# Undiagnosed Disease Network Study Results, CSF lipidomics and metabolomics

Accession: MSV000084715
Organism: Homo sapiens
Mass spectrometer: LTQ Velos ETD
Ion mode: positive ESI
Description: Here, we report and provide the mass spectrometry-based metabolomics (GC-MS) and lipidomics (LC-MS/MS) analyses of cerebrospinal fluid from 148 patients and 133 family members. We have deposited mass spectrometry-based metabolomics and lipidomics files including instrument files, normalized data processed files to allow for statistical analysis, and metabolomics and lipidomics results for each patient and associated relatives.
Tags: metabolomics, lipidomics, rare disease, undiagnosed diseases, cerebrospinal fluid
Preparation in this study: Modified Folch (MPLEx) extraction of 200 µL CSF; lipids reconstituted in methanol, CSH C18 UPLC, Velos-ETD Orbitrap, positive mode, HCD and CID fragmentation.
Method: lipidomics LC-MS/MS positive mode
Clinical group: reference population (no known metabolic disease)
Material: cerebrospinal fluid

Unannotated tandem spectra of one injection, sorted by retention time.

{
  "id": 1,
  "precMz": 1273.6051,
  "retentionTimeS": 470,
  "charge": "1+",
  "x": [525.159, 581.255, 637.284, 637.942],
  "I": [11, 37, 100, 3]
}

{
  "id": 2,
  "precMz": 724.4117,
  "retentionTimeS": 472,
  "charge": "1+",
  "x": [351.237, 464.464, 481.916, 522.682, 549.562, 637.423, 638.421, 656.842, 666.481, 668.259, 675.539, 678.485, 686.205, 690.515, 692.575, 705.480, 706.557, 707.649],
  "I": [45, 27, 34, 30, 26, 100, 95, 30, 43, 35, 85, 35, 31, 45, 33, 51, 78, 57]
}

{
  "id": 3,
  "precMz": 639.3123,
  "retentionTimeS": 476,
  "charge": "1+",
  "x": [337.025, 338.028, 339.030, 393.088, 394.091, 395.093, 470.122, 471.123, 526.185, 527.187, 582.248, 583.251, 639.315],
  "I": [3, 3, 2, 5, 8, 7, 2, 3, 14, 31, 25, 100, 15]
}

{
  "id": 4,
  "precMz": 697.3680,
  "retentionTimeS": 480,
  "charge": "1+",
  "x": [612.363, 625.881, 637.313, 638.441, 639.419, 659.280, 660.327, 661.508, 679.581, 680.498, 688.179, 689.067],
  "I": [3, 21, 100, 8, 4, 16, 5, 2, 5, 2, 2, 14]
}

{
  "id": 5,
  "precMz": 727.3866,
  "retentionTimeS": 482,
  "x": [369.185, 525.157, 557.207, 613.271, 669.334, 670.335, 727.387],
  "I": [10, 2, 4, 33, 100, 6, 35]
}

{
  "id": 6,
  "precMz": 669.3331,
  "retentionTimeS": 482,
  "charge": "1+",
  "x": [181.027, 189.032, 227.048, 245.095, 283.111, 313.122, 339.174, 353.190, 369.185, 370.188, 383.200, 501.147, 557.209, 558.212, 613.272, 614.277, 669.336],
  "I": [22, 4, 4, 8, 13, 34, 3, 3, 100, 7, 3, 4, 52, 5, 77, 8, 30]
}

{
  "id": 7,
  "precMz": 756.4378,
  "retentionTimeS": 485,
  "x": [117.867, 122.849, 146.051, 369.184, 403.478, 478.826, 529.440, 557.209, 613.272, 624.313, 669.335, 731.530, 756.444],
  "I": [3, 3, 3, 14, 4, 3, 3, 5, 47, 4, 100, 3, 15]
}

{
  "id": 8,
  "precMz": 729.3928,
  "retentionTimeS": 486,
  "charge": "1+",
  "x": [669.445, 670.408, 671.368],
  "I": [18, 100, 19]
}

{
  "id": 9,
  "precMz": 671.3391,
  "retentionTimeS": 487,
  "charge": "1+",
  "x": [369.242, 370.206, 558.198, 613.652, 614.308, 615.105],
  "I": [4, 5, 5, 24, 100, 31]
}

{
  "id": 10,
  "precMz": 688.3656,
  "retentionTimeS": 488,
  "x": [154.172, 184.074, 204.122, 259.068, 278.046, 286.983, 326.401, 334.315, 404.031, 497.309, 525.561, 572.293, 621.757],
  "I": [18, 100, 24, 20, 22, 21, 20, 21, 19, 20, 20, 20, 27]
}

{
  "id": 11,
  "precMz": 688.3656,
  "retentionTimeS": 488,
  "x": [670.767, 671.394],
  "I": [9, 100]
}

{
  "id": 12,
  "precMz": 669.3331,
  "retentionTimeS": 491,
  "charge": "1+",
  "x": [181.027, 189.032, 227.048, 245.095, 283.111, 313.121, 339.173, 353.189, 369.184, 383.200, 501.146, 557.208, 613.271, 669.335],
  "I": [17, 3, 3, 7, 11, 29, 3, 2, 100, 3, 4, 54, 98, 46]
}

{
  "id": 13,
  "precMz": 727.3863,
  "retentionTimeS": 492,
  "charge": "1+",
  "x": [123.138, 168.121, 243.012, 247.055, 297.324, 355.897, 369.184, 413.789, 497.407, 526.763, 557.211, 567.828, 613.271, 644.696, 650.088, 669.335, 679.752],
  "I": [5, 4, 5, 5, 6, 4, 34, 5, 5, 5, 10, 5, 79, 6, 5, 100, 5]
}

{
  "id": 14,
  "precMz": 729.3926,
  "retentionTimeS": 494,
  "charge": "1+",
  "x": [669.409, 670.401, 671.375],
  "I": [16, 100, 40]
}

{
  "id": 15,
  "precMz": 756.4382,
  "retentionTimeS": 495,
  "x": [669.337, 713.508, 721.311, 738.597, 739.451, 747.282, 748.371],
  "I": [100, 2, 2, 3, 10, 12, 4]
}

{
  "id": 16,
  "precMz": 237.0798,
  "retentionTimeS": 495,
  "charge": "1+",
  "x": [95.055, 123.143, 137.076, 149.167, 151.050, 163.196, 171.096, 177.183, 179.089, 191.123, 195.165, 201.079, 209.230, 218.213, 219.184],
  "I": [2, 9, 6, 8, 2, 3, 2, 7, 13, 9, 6, 3, 7, 2, 100]
}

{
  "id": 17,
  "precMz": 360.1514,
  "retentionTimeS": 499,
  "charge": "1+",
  "x": [133.077, 139.170, 150.108, 155.113, 169.089, 217.269, 269.314, 287.110, 302.235, 311.250, 315.311, 317.204, 318.096, 325.227, 341.348, 342.257, 343.209, 343.953],
  "I": [5, 3, 8, 6, 3, 4, 3, 6, 3, 9, 7, 4, 4, 14, 7, 20, 100, 3]
}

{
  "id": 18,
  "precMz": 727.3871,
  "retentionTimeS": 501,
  "x": [239.033, 281.119, 283.065, 295.264, 366.663, 369.183, 371.126, 427.189, 439.358, 557.214, 562.353, 613.272, 615.217, 669.335, 671.276],
  "I": [11, 4, 4, 4, 4, 14, 13, 100, 4, 6, 4, 42, 17, 96, 38]
}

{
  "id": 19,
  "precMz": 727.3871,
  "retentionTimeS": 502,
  "x": [427.177, 615.261, 642.211, 655.302, 667.433, 669.347, 671.273, 691.280, 709.299, 710.474],
  "I": [14, 3, 3, 3, 5, 100, 29, 2, 8, 3]
}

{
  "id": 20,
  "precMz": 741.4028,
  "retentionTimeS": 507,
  "x": [683.346],
  "I": [100]
}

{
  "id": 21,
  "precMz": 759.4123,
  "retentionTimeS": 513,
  "x": [133.086, 241.063, 245.095, 283.264, 284.267, 301.159, 371.200, 401.210, 701.360],
  "I": [6, 7, 10, 45, 19, 3, 4, 100, 34]
}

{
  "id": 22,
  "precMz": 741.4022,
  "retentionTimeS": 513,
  "x": [127.986, 170.056, 219.175, 220.178, 303.166, 314.214, 369.183, 436.469, 521.333, 522.339, 523.331, 571.217, 599.262, 599.820, 609.070, 627.286, 683.349, 724.509],
  "I": [2, 4, 12, 6, 4, 2, 10, 2, 5, 13, 3, 3, 3, 3, 2, 30, 100, 2]
}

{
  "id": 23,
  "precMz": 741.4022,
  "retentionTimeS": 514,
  "x": [521.249, 522.365, 683.340, 723.495, 741.410],
  "I": [3, 5, 100, 2, 18]
}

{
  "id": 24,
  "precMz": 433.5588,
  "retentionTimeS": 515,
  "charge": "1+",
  "x": [114.067, 133.084, 133.108],
  "I": [4, 100, 4]
}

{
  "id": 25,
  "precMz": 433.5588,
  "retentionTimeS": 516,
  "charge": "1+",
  "x": [114.102, 133.098, 414.943],
  "I": [4, 100, 5]
}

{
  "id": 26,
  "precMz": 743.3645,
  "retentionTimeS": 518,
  "x": [295.233, 513.479, 639.363, 657.833, 661.281, 667.018, 669.048, 682.710, 683.487, 684.478, 685.390, 687.358, 707.468, 711.627, 724.672, 725.579, 726.469, 734.215],
  "I": [3, 3, 3, 5, 3, 3, 4, 5, 16, 44, 100, 7, 3, 4, 5, 13, 4, 4]
}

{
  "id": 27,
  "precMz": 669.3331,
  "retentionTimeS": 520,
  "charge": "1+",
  "x": [181.027, 189.032, 227.048, 245.095, 283.110, 313.121, 339.173, 353.189, 369.184, 370.187, 383.200, 501.146, 557.208, 613.272, 614.278, 669.335],
  "I": [18, 3, 3, 8, 12, 31, 3, 3, 100, 2, 4, 4, 55, 94, 3, 42]
}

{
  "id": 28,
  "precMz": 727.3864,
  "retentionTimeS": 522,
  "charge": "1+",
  "x": [95.086, 184.075, 227.086, 260.049, 293.029, 313.121, 369.184, 381.349, 427.189, 438.417, 545.395, 557.207, 613.271, 614.275, 657.331, 669.334, 670.334, 721.105],
  "I": [6, 11, 7, 8, 6, 12, 48, 6, 20, 6, 6, 44, 100, 9, 8, 68, 17, 6]
}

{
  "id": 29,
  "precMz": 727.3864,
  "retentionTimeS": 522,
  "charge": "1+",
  "x": [427.176, 595.445, 613.384, 639.275, 642.896, 653.406, 667.503, 668.470, 669.348, 670.355, 671.339, 691.364, 695.476, 701.869, 709.409, 710.414, 719.107, 727.381],
  "I": [6, 3, 5, 4, 3, 4, 11, 8, 100, 11, 8, 7, 4, 4, 10, 13, 3, 47]
}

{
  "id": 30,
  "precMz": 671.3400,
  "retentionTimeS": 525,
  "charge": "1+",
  "x": [181.027, 182.030, 245.095, 283.111, 284.114, 313.121, 314.125, 315.127, 369.184, 370.187, 371.190, 557.209, 558.213, 559.215, 613.271, 614.275, 615.278, 671.341],
  "I": [24, 5, 7, 10, 8, 25, 21, 5, 61, 87, 25, 16, 55, 26, 12, 100, 58, 33]
}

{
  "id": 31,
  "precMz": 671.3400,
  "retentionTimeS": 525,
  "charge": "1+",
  "x": [369.259, 370.224, 558.269, 613.734, 614.383, 615.187],
  "I": [4, 5, 5, 27, 100, 29]
}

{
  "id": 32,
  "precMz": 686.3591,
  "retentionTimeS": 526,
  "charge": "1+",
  "x": [265.185, 287.298, 387.452, 431.009, 459.313, 468.188, 536.288, 579.918, 614.532, 625.565, 626.480, 630.395, 641.479, 647.537, 667.839, 668.863, 669.536, 670.177],
  "I": [4, 5, 3, 4, 11, 3, 6, 7, 5, 8, 13, 13, 6, 4, 5, 23, 100, 4]
}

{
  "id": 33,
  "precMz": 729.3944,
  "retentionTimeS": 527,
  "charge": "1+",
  "x": [267.142, 499.278, 613.328, 614.296, 638.327, 641.335, 644.008, 644.904, 647.587, 669.312, 670.363, 671.340, 684.980, 693.633, 697.615, 699.561, 711.471, 712.435],
  "I": [5, 2, 10, 5, 2, 2, 5, 2, 5, 52, 56, 100, 2, 3, 4, 2, 14, 7]
}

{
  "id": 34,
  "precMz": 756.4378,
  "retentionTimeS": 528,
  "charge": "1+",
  "x": [457.386, 538.301, 613.206, 669.322, 670.731, 695.286, 696.430, 697.438, 698.445, 707.452, 713.565, 721.498, 730.949, 737.380, 738.374, 739.407, 743.059, 746.918],
  "I": [9, 8, 10, 100, 8, 10, 21, 11, 9, 8, 26, 11, 12, 11, 26, 19, 10, 12]
}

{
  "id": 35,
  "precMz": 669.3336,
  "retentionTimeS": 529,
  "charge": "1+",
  "x": [181.027, 189.032, 227.047, 245.095, 283.110, 313.121, 339.173, 353.189, 369.184, 383.200, 501.146, 557.208, 613.271, 669.334],
  "I": [19, 3, 3, 8, 13, 32, 3, 3, 100, 3, 4, 56, 90, 39]
}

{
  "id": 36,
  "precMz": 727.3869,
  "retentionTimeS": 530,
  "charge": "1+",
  "x": [301.175, 311.157, 377.340, 506.364, 531.421, 597.369, 627.676, 648.304, 649.426, 663.897, 666.549, 669.378, 681.539, 688.433, 692.529, 695.268, 709.688, 711.218],
  "I": [7, 5, 6, 5, 6, 8, 9, 6, 6, 9, 7, 100, 16, 10, 6, 7, 13, 10]
}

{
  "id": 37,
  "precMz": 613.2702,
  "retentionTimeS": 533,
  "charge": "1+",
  "x": [175.016, 181.027, 189.032, 227.048, 239.048, 245.095, 257.058, 283.110, 297.126, 313.121, 327.137, 369.184, 501.146, 557.208, 613.271],
  "I": [2, 7, 5, 5, 2, 8, 2, 13, 2, 100, 3, 29, 8, 81, 37]
}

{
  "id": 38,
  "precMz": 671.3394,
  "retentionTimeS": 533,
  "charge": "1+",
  "x": [181.027, 182.030, 245.094, 283.110, 284.114, 313.121, 314.124, 315.126, 369.184, 370.187, 371.190, 557.209, 558.212, 559.214, 613.270, 614.275, 615.277, 671.340],
  "I": [20, 4, 7, 8, 8, 21, 23, 10, 51, 78, 45, 9, 42, 46, 7, 61, 100, 58]
}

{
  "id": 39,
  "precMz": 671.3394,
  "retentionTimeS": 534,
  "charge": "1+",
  "x": [369.224, 370.316, 371.282, 558.272, 559.257, 593.388, 613.488, 614.373, 615.333, 653.560, 654.593],
  "I": [3, 5, 3, 5, 5, 2, 9, 62, 100, 4, 6]
}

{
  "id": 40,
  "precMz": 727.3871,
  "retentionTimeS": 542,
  "x": [371.168, 471.180, 573.526, 639.261, 642.377, 643.148, 667.478, 668.537, 669.448, 681.687, 683.163, 691.441, 697.587, 701.988, 708.716, 709.572, 710.565, 718.162],
  "I": [5, 5, 5, 9, 7, 6, 28, 8, 100, 7, 5, 6, 6, 7, 7, 25, 11, 6]
}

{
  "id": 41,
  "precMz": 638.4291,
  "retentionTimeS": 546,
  "x": [165.032, 241.063, 297.126, 298.130, 353.189, 354.192, 525.224, 526.163, 526.230, 581.285, 582.211, 582.290],
  "I": [4, 3, 4, 3, 38, 45, 5, 4, 12, 21, 12, 100]
}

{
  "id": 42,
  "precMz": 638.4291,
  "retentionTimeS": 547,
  "x": [353.225, 354.227, 526.255, 581.406, 582.297, 582.918],
  "I": [4, 5, 4, 18, 100, 2]
}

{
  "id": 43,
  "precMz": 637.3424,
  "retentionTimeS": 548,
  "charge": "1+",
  "x": [165.032, 229.100, 239.084, 241.063, 297.126, 353.189, 393.088, 525.159, 525.226, 581.287, 637.345],
  "I": [14, 2, 2, 7, 12, 100, 5, 7, 23, 91, 100]
}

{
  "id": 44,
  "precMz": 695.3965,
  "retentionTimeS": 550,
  "x": [353.189, 581.281, 637.344, 695.396],
  "I": [4, 15, 100, 50]
}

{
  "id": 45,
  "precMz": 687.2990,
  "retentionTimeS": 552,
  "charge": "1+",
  "x": [198.993, 239.048, 331.087, 387.151, 388.154, 519.112, 575.175, 576.178, 631.238, 632.244, 687.301],
  "I": [21, 3, 27, 69, 3, 15, 81, 4, 100, 6, 23]
}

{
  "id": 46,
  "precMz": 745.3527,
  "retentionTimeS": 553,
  "x": [133.086, 135.116, 171.086, 177.113, 184.074, 185.077, 199.968, 277.967, 332.836, 369.192, 393.762, 409.243, 551.446, 562.426, 568.353, 631.238, 687.309, 702.498],
  "I": [23, 5, 5, 7, 100, 11, 5, 5, 5, 8, 5, 5, 5, 7, 4, 11, 11, 7]
}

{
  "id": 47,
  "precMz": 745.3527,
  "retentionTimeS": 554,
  "x": [313.316, 647.295, 657.337, 659.726, 660.457, 683.551, 685.383, 686.516, 687.458, 689.445, 701.489, 702.548, 707.097, 709.457, 717.214, 727.497, 728.518, 729.599],
  "I": [5, 4, 4, 4, 10, 5, 24, 7, 9, 5, 43, 58, 9, 6, 4, 100, 52, 4]
}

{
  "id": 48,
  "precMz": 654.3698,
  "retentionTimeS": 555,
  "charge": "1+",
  "x": [468.272, 556.135, 569.287, 570.172, 573.164, 591.337, 593.833, 594.678, 596.468, 598.372, 599.376, 610.618, 616.348, 619.380, 622.539, 636.591, 637.376, 645.656],
  "I": [3, 3, 9, 3, 4, 3, 8, 3, 3, 4, 4, 5, 3, 4, 3, 14, 100, 3]
}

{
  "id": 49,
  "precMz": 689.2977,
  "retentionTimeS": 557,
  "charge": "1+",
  "x": [198.993, 200.990, 239.048, 331.087, 332.090, 333.084, 387.150, 388.154, 389.147, 520.116, 521.109, 575.175, 576.178, 577.172, 631.234, 632.241, 633.236, 689.299],
  "I": [8, 17, 3, 6, 5, 20, 12, 18, 57, 4, 12, 6, 23, 77, 4, 29, 100, 24]
}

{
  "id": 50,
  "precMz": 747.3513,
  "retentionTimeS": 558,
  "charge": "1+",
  "x": [220.978, 489.699, 516.679, 541.463, 559.599, 591.235, 624.898, 651.333, 664.035, 670.702, 673.262, 687.431, 688.401, 690.273, 703.425, 729.432, 730.454, 739.092],
  "I": [7, 5, 6, 6, 7, 5, 6, 6, 5, 11, 5, 40, 17, 5, 6, 59, 100, 14]
}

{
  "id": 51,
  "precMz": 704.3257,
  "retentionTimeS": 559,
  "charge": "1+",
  "x": [619.162, 631.271, 645.411, 687.293, 695.645],
  "I": [2, 2, 3, 100, 3]
}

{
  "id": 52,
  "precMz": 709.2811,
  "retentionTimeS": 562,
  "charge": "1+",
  "x": [463.166, 651.323, 659.290, 709.282],
  "I": [1, 21, 1, 100]
}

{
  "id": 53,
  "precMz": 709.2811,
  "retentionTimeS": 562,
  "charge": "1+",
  "x": [649.136, 651.380, 652.361, 659.416, 691.461],
  "I": [5, 100, 10, 14, 7]
}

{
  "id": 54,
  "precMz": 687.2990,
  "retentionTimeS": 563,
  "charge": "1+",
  "x": [147.117, 198.993, 239.047, 331.087, 387.150, 519.112, 575.175, 631.237, 687.301],
  "I": [2, 20, 3, 27, 68, 15, 80, 100, 21]
}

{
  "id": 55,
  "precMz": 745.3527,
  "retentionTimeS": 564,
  "x": [353.352, 515.125, 573.334, 640.552, 657.241, 659.362, 660.258, 685.510, 686.490, 687.253, 701.191, 706.852, 709.298, 713.500, 714.368, 726.504, 727.487, 728.505],
  "I": [6, 6, 6, 6, 6, 7, 9, 15, 15, 17, 15, 7, 7, 6, 6, 20, 100, 65]
}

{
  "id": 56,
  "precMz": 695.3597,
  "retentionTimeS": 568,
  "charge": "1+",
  "x": [184.074, 185.077, 261.874, 383.158, 395.997, 439.663, 457.194, 551.041, 621.385, 637.306],
  "I": [100, 17, 2, 3, 2, 3, 19, 2, 3, 23]
}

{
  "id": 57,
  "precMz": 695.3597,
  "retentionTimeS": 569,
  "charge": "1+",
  "x": [184.055, 185.092, 365.151, 393.323, 457.388, 565.363, 605.571, 607.418, 610.169, 621.315, 635.360, 637.555, 639.341, 651.091, 657.369, 659.427, 677.313, 678.133],
  "I": [100, 11, 10, 6, 6, 7, 8, 10, 11, 17, 37, 24, 14, 9, 7, 13, 54, 7]
}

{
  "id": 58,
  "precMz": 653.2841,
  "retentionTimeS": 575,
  "x": [329.099, 385.161, 409.065, 541.159, 597.222, 653.284],
  "I": [8, 4, 7, 34, 100, 83]
}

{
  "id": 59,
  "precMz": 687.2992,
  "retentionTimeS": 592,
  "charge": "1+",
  "x": [198.993, 239.048, 331.087, 387.150, 519.112, 575.175, 631.238, 687.301],
  "I": [19, 2, 23, 67, 14, 78, 100, 23]
}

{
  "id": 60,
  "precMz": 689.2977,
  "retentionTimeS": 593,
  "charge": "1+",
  "x": [198.993, 200.990, 239.047, 331.087, 332.090, 333.084, 387.151, 388.154, 389.148, 520.115, 521.109, 575.175, 576.178, 577.172, 631.236, 632.241, 633.236, 689.299],
  "I": [7, 16, 2, 6, 5, 20, 12, 17, 58, 4, 13, 6, 21, 74, 3, 27, 100, 23]
}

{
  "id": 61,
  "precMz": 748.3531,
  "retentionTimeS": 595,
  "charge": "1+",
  "x": [242.981, 287.115, 389.148, 392.997, 422.371, 467.385, 483.829, 549.608, 576.180, 577.170, 632.237, 633.236, 634.239, 645.775, 689.299, 690.302, 697.206],
  "I": [6, 7, 28, 7, 7, 6, 7, 7, 11, 32, 19, 100, 34, 8, 66, 33, 8]
}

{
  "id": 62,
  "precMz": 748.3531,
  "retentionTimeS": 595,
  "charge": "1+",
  "x": [687.498, 688.384, 689.347, 690.331, 739.062],
  "I": [4, 21, 100, 28, 3]
}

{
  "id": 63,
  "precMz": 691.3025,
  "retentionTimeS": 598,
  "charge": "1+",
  "x": [200.990, 201.993, 333.085, 334.088, 335.090, 389.148, 390.151, 391.154, 521.110, 522.113, 523.115, 577.172, 578.176, 579.179, 633.235, 634.239, 635.241, 691.305],
  "I": [28, 6, 21, 19, 6, 43, 63, 21, 7, 16, 7, 20, 84, 52, 13, 100, 81, 24]
}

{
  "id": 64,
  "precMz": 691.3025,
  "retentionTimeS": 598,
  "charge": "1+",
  "x": [578.291, 633.420, 634.365, 635.235],
  "I": [4, 15, 100, 49]
}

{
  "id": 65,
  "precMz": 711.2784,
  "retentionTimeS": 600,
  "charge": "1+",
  "x": [709.857, 709.969, 710.023, 710.083, 710.285, 710.538, 710.597, 710.970, 711.026, 711.085, 711.280, 711.495, 711.539, 711.602, 711.656],
  "I": [1, 1, 1, 1, 90, 1, 1, 1, 1, 1, 100, 1, 1, 1, 1]
}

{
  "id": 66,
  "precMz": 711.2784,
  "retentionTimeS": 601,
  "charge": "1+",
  "x": [561.532],
  "I": [100]
}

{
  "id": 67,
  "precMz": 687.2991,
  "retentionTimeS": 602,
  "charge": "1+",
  "x": [198.993, 239.048, 331.087, 387.150, 519.112, 575.175, 631.237, 687.300],
  "I": [19, 2, 23, 67, 14, 76, 100, 24]
}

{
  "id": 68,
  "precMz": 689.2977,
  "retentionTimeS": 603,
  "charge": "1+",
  "x": [198.993, 200.990, 239.048, 245.095, 331.087, 332.091, 333.084, 387.150, 388.154, 389.147, 520.115, 521.109, 575.175, 576.178, 577.172, 632.240, 633.235, 689.299],
  "I": [6, 17, 3, 2, 4, 5, 21, 10, 14, 58, 3, 13, 4, 18, 76, 21, 100, 22]
}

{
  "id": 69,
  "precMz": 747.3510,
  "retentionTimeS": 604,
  "x": [329.063, 405.241, 494.254, 494.854, 515.992, 609.539, 615.332, 633.611, 656.576, 662.317, 663.082, 663.935, 687.491, 688.445, 689.367, 690.317, 729.636, 739.120],
  "I": [2, 3, 3, 3, 3, 2, 6, 2, 3, 3, 5, 3, 18, 38, 100, 3, 22, 3]
}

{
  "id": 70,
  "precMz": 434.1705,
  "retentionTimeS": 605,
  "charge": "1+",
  "x": [237.050, 385.118, 415.446, 417.013],
  "I": [24, 100, 4, 42]
}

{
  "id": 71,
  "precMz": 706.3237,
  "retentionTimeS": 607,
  "x": [556.941, 621.128, 638.514, 646.335, 647.276, 648.414, 660.436, 662.142, 668.282, 670.623, 676.462, 688.309, 689.340],
  "I": [4, 5, 2, 9, 3, 5, 3, 3, 3, 2, 3, 14, 100]
}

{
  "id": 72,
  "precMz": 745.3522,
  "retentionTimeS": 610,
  "x": [357.314, 613.358, 615.419, 659.796, 660.429, 661.161, 671.368, 676.359, 685.074, 685.882, 687.270, 701.224, 709.406, 713.517, 714.688, 726.816, 727.673, 728.580],
  "I": [8, 6, 9, 6, 5, 6, 5, 6, 25, 5, 100, 10, 7, 9, 5, 31, 97, 45]
}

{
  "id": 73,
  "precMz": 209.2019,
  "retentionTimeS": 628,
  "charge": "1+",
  "x": [124.073, 135.169, 147.172, 149.042, 149.896, 151.171, 152.199, 153.162, 163.116, 167.068, 168.092, 173.185, 181.120, 191.125, 192.125],
  "I": [7, 12, 3, 39, 3, 15, 24, 11, 7, 30, 3, 8, 6, 100, 11]
}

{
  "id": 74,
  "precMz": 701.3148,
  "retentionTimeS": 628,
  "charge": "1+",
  "x": [147.118, 198.993, 239.048, 331.087, 387.151, 505.096, 533.128, 561.159, 589.191, 617.221, 645.253, 673.285, 701.316],
  "I": [2, 20, 2, 23, 74, 16, 8, 82, 54, 55, 100, 10, 31]
}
